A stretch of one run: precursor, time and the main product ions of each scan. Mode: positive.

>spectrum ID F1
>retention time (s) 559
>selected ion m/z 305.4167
idx	ProductMz	Relative
1	127.085	0.990
2	177.079	0.255
3	203.146	0.166
4	205.090	1.000
5	212.205	0.186
6	217.068	0.107
7	223.053	0.858
8	235.022	0.594
9	273.126	0.294
10	287.041	0.202

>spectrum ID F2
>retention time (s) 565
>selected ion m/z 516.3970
idx	ProductMz	Relative
1	294.191	0.053
2	454.259	0.097
3	455.354	0.040
4	470.289	0.035
5	472.274	0.156
6	480.230	0.157
7	481.201	0.052
8	498.244	1.000
9	499.263	0.307
10	500.220	0.078

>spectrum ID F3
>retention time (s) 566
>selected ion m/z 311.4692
idx	ProductMz	Relative
1	142.953	0.056
2	193.186	0.035
3	195.080	0.107
4	213.097	0.331
5	229.987	0.078
6	266.990	0.040
7	275.128	0.126
8	292.237	0.082
9	293.148	1.000
10	294.163	0.071

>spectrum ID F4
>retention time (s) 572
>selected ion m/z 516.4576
idx	ProductMz	Relative
1	398.202	0.082
2	455.283	0.072
3	471.278	0.082
4	472.300	0.162
5	480.230	0.118
6	481.169	0.142
7	497.256	0.247
8	498.253	1.000
9	499.219	0.649
10	500.214	0.170

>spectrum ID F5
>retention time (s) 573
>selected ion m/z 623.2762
idx	ProductMz	Relative
1	330.155	1.000
2	331.204	0.310
3	332.115	0.889
4	333.144	0.277
5	423.084	0.337
6	551.140	0.266
7	604.309	0.600
8	605.281	0.582
9	606.265	0.748
10	623.269	0.342

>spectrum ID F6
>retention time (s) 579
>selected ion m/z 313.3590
idx	ProductMz	Relative
1	232.038	1.000
2	233.016	0.115
3	269.110	0.070
4	295.188	0.205
5	296.155	0.033

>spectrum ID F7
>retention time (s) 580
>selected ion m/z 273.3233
idx	ProductMz	Relative
1	107.138	0.059
2	177.083	0.191
3	189.109	0.092
4	203.050	1.000
5	204.068	0.081
6	221.080	0.249
7	231.111	0.263
8	232.100	0.051
9	245.106	0.079
10	255.110	0.150

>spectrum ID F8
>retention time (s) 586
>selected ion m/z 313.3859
idx	ProductMz	Relative
1	232.037	1.000
2	233.106	0.081
3	263.053	0.048
4	269.094	0.180
5	277.077	0.059
6	279.084	0.045
7	293.147	0.323
8	294.153	0.251
9	295.124	0.242
10	296.131	0.072

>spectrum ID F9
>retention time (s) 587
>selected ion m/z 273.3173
idx	ProductMz	Relative
1	177.067	0.248
2	189.075	0.086
3	203.068	1.000
4	204.027	0.090
5	221.049	0.340
6	227.112	0.052
7	231.111	0.342
8	245.123	0.123
9	255.087	0.114
10	256.154	0.052

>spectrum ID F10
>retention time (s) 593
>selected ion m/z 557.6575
idx	ProductMz	Relative
1	313.095	0.497
2	353.148	0.537
3	388.284	0.271
4	512.262	0.417
5	513.294	0.507
6	522.329	0.214
7	538.270	0.689
8	539.280	0.536
9	540.298	1.000
10	541.207	0.470

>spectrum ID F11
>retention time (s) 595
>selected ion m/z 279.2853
idx	ProductMz	Relative
1	123.135	0.323
2	133.097	0.290
3	149.040	0.385
4	163.050	0.289
5	173.105	0.367
6	180.142	0.348
7	223.145	0.401
8	243.209	1.000
9	245.169	0.429
10	261.213	0.925

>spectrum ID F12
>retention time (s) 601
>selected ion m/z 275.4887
idx	ProductMz	Relative
1	171.154	0.152
2	175.170	0.327
3	177.073	1.000
4	179.089	0.176
5	189.084	0.273
6	229.008	0.236
7	231.185	0.325
8	235.243	0.307
9	247.177	0.283
10	257.153	0.854

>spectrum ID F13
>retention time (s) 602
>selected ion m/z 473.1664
idx	ProductMz	Relative
1	216.144	0.178
2	359.158	0.149
3	427.388	0.727
4	428.370	0.307
5	429.393	1.000
6	444.311	0.158
7	453.222	0.248
8	454.276	0.549
9	455.292	0.418
10	456.212	0.200

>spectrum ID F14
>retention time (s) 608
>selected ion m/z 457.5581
idx	ProductMz	Relative
1	397.406	0.156
2	398.400	0.051
3	439.367	1.000
4	440.359	0.357
5	441.345	0.067

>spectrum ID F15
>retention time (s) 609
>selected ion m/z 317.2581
idx	ProductMz	Relative
1	171.084	0.551
2	233.022	0.536
3	244.997	0.654
4	255.178	1.000
5	257.178	0.654
6	269.996	0.672
7	297.286	0.881
8	298.221	0.529
9	299.259	0.621
10	300.323	0.712

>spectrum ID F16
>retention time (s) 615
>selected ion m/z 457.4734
idx	ProductMz	Relative
1	374.202	0.538
2	375.195	0.121
3	397.322	0.100
4	411.411	0.087
5	412.258	1.000
6	413.288	0.321
7	438.207	0.291
8	439.334	0.816
9	440.358	0.315
10	441.347	0.070

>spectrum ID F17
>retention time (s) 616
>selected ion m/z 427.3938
idx	ProductMz	Relative
1	151.107	0.053
2	276.118	0.062
3	277.163	0.144
4	278.151	0.035
5	309.276	1.000
6	363.147	0.031
7	408.268	0.214
8	409.267	0.455
9	410.235	0.122
10	411.261	0.037

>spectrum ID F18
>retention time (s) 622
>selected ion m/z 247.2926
idx	ProductMz	Relative
1	139.087	0.135
2	149.122	0.177
3	151.126	0.139
4	177.123	0.234
5	179.130	0.240
6	187.097	0.122
7	205.078	0.285
8	219.153	1.000
9	220.160	0.134
10	229.143	0.096

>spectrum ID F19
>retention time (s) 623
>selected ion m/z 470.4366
idx	ProductMz	Relative
1	292.106	0.179
2	294.185	0.262
3	320.183	1.000
4	321.126	0.236
5	388.165	0.143
6	389.199	0.703
7	390.204	0.247
8	402.200	0.448
9	451.225	0.161
10	454.262	0.167

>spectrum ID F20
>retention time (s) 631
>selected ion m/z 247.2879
idx	ProductMz	Relative
1	139.095	0.122
2	149.087	0.132
3	151.149	0.116
4	177.109	0.230
5	179.146	0.241
6	187.090	0.104
7	205.083	0.340
8	219.161	1.000
9	220.218	0.100
10	229.126	0.090

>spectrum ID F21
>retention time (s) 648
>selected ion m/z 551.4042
idx	ProductMz	Relative
1	199.084	0.112
2	315.163	0.163
3	425.214	0.313
4	465.228	0.203
5	515.212	0.638
6	516.170	0.292
7	517.297	0.113
8	532.228	0.195
9	533.185	1.000
10	534.236	0.599

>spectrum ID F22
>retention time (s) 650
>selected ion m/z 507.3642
idx	ProductMz	Relative
1	243.099	0.197
2	349.119	0.140
3	350.161	0.127
4	381.160	1.000
5	382.181	0.118
6	421.162	0.422
7	488.315	0.283
8	489.237	0.275
9	490.282	0.188
10	491.174	0.163

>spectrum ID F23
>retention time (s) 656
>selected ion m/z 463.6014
idx	ProductMz	Relative
1	177.119	0.193
2	283.088	0.228
3	337.123	0.981
4	377.285	0.198
5	385.303	1.000
6	405.222	0.192
7	444.360	0.572
8	445.264	0.357
9	446.247	0.327
10	447.178	0.299

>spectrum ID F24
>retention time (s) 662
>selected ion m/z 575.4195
idx	ProductMz	Relative
1	285.076	0.156
2	337.120	0.159
3	455.381	0.317
4	487.258	0.532
5	513.250	0.329
6	529.388	0.252
7	531.230	1.000
8	532.243	0.278
9	557.179	0.395
10	558.183	0.281

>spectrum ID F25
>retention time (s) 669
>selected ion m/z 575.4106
idx	ProductMz	Relative
1	321.142	0.183
2	455.316	0.575
3	487.234	0.401
4	495.296	0.214
5	530.231	0.286
6	531.215	1.000
7	532.225	0.328
8	556.253	0.212
9	557.290	0.263
10	558.266	0.202

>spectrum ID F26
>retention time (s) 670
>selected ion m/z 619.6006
idx	ProductMz	Relative
1	499.356	1.000
2	500.350	0.357
3	539.350	0.102
4	557.158	0.047
5	575.142	0.049
6	600.286	0.052
7	601.282	0.136
8	602.136	0.047
9	602.377	0.079
10	603.215	0.048

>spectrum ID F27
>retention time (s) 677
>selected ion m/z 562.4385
idx	ProductMz	Relative
1	294.268	0.915
2	295.261	0.155
3	312.243	0.692
4	386.355	0.314
5	404.371	0.413
6	422.427	0.475
7	544.507	1.000
8	545.426	0.234
9	552.219	0.228
10	552.761	0.165

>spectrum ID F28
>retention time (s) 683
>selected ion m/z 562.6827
idx	ProductMz	Relative
1	277.219	0.156
2	294.247	0.833
3	295.206	0.237
4	312.248	0.604
5	386.404	0.491
6	404.376	0.406
7	422.364	0.414
8	543.247	0.176
9	544.408	1.000
10	545.407	0.405

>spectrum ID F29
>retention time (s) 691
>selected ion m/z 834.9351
idx	ProductMz	Relative
1	271.132	0.052
2	315.263	0.075
3	353.106	0.060
4	635.277	0.104
5	636.162	0.043
6	636.351	0.040
7	773.379	0.048
8	816.995	0.045
9	817.458	1.000
10	818.424	0.379

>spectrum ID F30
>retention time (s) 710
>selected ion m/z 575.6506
idx	ProductMz	Relative
1	285.044	0.129
2	312.164	0.137
3	355.254	0.209
4	365.143	0.196
5	503.380	0.136
6	513.192	0.135
7	531.240	1.000
8	532.256	0.552
9	533.147	0.130
10	557.268	0.649

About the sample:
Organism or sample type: Fungi
Acquired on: amaZon X
Study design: Crude extracts of many fungal strains isolated from plant root endosphere were profiled by UPLC-ESI-MS/MS for chemotaxonomy. Each run is a different strain in pure culture.
Preparation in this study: Crude extracts of fungal strains in pure culture analysed by UPLC-ESI-MS/MS on an amaZon X ion trap.
Material: crude extract of pure fungal culture
Setting: root endosphere isolate
Method: UPLC-ESI-MS/MS, amaZon X
Dataset: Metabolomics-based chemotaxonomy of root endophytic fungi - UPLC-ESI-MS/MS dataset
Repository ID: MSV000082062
